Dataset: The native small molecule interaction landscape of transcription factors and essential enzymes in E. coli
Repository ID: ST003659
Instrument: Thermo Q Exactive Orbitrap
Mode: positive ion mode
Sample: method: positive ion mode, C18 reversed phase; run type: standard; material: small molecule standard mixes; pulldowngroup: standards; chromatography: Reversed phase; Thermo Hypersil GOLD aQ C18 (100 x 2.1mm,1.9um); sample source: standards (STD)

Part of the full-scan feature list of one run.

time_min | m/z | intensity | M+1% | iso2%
2.46 | 388.255 | 5.3e4 | - | -
2.46 | 296.139 | 4.8e4 | - | -
2.46 | 423.092 | 3.4e4 | - | -
2.46 | 467.802 | 3.2e4 | - | -
2.48 | 224.128 | 2.7e5 | - | -
2.48 | 289.943 | 1.6e5 | - | -
2.48 | 183.062 | 1.5e5 | - | -
2.48 | 533.800 | 1.4e5 | 15 | -
2.48 | 329.113 | 1.3e5 | 21 | -
2.48 | 217.032 | 1.2e5 | - | -
2.48 | 511.889 | 7.9e4 | - | -
2.48 | 565.917 | 6.5e4 | - | -
2.48 | 374.836 | 5.5e4 | - | -
2.48 | 358.841 | 5.1e4 | - | -
2.48 | 523.771 | 4.0e4 | - | -
2.48 | 455.857 | 3.1e4 | - | -
2.48 | 521.849 | 2.9e4 | - | -
2.48 | 453.860 | 2.9e4 | - | -
2.50 | 448.183 | 1.3e5 | - | -
2.50 | 179.030 | 6.2e4 | - | -
2.50 | 332.136 | 5.0e4 | - | -
2.50 | 182.065 | 4.4e4 | - | -
2.50 | 526.240 | 3.2e4 | - | -
2.50 | 182.977 | 2.7e4 | - | -
2.52 | 262.119 | 1.1e5 | - | -
2.54 | 178.086 | 9.7e4 | - | -
2.54 | 405.141 | 5.9e4 | - | -
2.54 | 169.046 | 5.2e4 | - | -
2.54 | 248.103 | 4.5e4 | - | -
2.54 | 226.952 | 3.0e4 | - | -
2.56 | 412.161 | 1.2e5 | 22 | -
2.56 | 408.146 | 5.4e4 | - | -
2.57 | 217.134 | 1.0e5 | - | -
2.57 | 222.000 | 3.6e4 | - | -
2.59 | 432.281 | 6.5e4 | - | -
2.59 | 362.197 | 5.8e4 | - | -
2.59 | 278.103 | 3.8e4 | - | -
2.59 | 295.929 | 3.5e4 | - | -
2.59 | 415.254 | 2.6e4 | - | -
2.63 | 328.238 | 8.2e4 | - | -
2.65 | 270.113 | 2.0e5 | 20 | -
2.65 | 240.078 | 9.4e4 | - | -
2.65 | 283.039 | 6.6e4 | - | -
2.65 | 161.071 | 5.7e4 | - | -
2.65 | 326.009 | 4.4e4 | - | -
2.67 | 299.004 | 3.1e5 | - | -
2.67 | 223.005 | 3.1e5 | - | -
2.67 | 385.057 | 2.9e5 | - | -
2.67 | 405.063 | 2.7e5 | - | -
2.67 | 317.014 | 2.7e5 | - | -
2.67 | 205.017 | 2.7e5 | - | -
2.67 | 224.985 | 2.7e5 | - | -
2.67 | 312.030 | 2.6e5 | - | -
2.67 | 251.023 | 2.6e5 | 10 | -
2.67 | 423.029 | 2.6e5 | - | -
2.67 | 208.953 | 2.5e5 | - | -
2.67 | 215.070 | 2.5e5 | - | -
2.67 | 261.124 | 2.5e5 | 16 | -
2.67 | 219.023 | 2.5e5 | - | -
2.67 | 233.998 | 2.4e5 | - | -
2.67 | 319.043 | 2.3e5 | - | -
2.67 | 391.048 | 2.2e5 | - | -
2.67 | 403.097 | 2.2e5 | - | -
2.67 | 299.022 | 2.1e5 | - | -
2.67 | 265.000 | 2.1e5 | - | -
2.67 | 242.996 | 2.1e5 | - | -
2.67 | 298.014 | 2.1e5 | - | -
2.67 | 255.044 | 2.1e5 | - | -
2.67 | 248.014 | 2.1e5 | - | -
2.67 | 369.042 | 2.0e5 | - | -
2.67 | 350.024 | 2.0e5 | - | -
2.67 | 257.011 | 1.8e5 | - | -
2.67 | 241.065 | 1.8e5 | - | -
2.67 | 269.060 | 1.8e5 | - | -
2.67 | 404.055 | 1.7e5 | - | -
2.67 | 368.034 | 1.6e5 | - | -
2.67 | 237.992 | 1.6e5 | - | -
2.67 | 227.050 | 1.6e5 | - | -
2.67 | 258.963 | 1.5e5 | - | -
2.67 | 202.979 | 1.4e5 | - | -
2.67 | 245.060 | 1.4e5 | - | -
2.67 | 218.994 | 1.4e5 | - | -
2.67 | 273.055 | 1.4e5 | - | -
2.67 | 287.071 | 1.4e5 | - | -
2.67 | 265.998 | 1.4e5 | - | -
2.67 | 187.007 | 1.4e5 | - | -
2.67 | 257.029 | 1.3e5 | - | -
2.67 | 366.920 | 1.3e5 | - | -
2.67 | 273.091 | 1.3e5 | - | -
2.67 | 433.058 | 1.2e5 | - | -
2.67 | 251.050 | 1.2e5 | - | -
2.67 | 191.028 | 1.2e5 | - | -
2.67 | 193.044 | 1.2e5 | - | -
2.67 | 189.052 | 1.2e5 | - | -
2.67 | 230.975 | 1.1e5 | - | -
2.67 | 287.016 | 1.1e5 | - | -
2.67 | 206.974 | 1.1e5 | - | -
2.67 | 211.977 | 1.1e5 | - | -
2.67 | 307.066 | 1.1e5 | - | -
2.67 | 280.003 | 1.1e5 | - | -
